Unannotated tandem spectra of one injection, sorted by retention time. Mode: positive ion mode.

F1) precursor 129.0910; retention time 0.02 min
129.0910 74.2
111.1172 14.3
111.0807 100.0
111.0444 14.7
101.0600 16.1

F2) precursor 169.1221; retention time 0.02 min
169.1220 23.0
151.1481 7.0
151.1115 46.5
141.0543 10.5
133.1013 18.7
127.0393 11.6
123.1169 28.8
123.0806 11.0
111.0806 9.3
109.1016 31.7
109.0652 9.4
107.0858 100.0
105.0703 3.8

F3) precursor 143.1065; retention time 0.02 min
143.1065 99.9
128.0616 8.3
125.0961 100.0
125.0595 29.0
115.0757 6.5
111.0805 8.3
107.0857 52.1
101.0594 5.1

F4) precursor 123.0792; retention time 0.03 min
123.0802 100.0
119.1500 3.2
105.0704 3.8
105.0338 89.1

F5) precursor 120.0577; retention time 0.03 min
120.0567 100.0
105.0701 12.8

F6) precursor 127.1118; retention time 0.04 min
127.1117 22.1
109.1014 100.0
109.0651 18.3
109.0285 3.9

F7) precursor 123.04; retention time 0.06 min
108.0570 4.8
105.0449 15.4
105.0338 100.0

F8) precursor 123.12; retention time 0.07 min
123.1168 100.0
108.0571 2.8
105.0338 71.1

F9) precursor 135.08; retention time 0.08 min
135.0804 34.7
119.0856 10.8
117.0702 5.3
109.0650 5.4
107.0858 100.0
107.0493 28.5
105.0702 10.0

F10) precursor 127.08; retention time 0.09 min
109.1014 100.0
109.0649 18.0

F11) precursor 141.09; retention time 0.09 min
141.0909 44.6
123.1169 100.0
123.0807 39.5
123.0441 8.4
113.0965 6.1

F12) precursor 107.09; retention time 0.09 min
105.0702 100.0
105.0450 30.1
100.9629 4.7

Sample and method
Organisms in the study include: Homo sapiens, Felis catus
Mass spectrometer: qExactive
Extract: 70% methanol swab extract
Method: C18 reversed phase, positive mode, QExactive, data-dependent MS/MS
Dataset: Fermentation Festival Samples GNPS
Keywords: Fermentation
MassIVE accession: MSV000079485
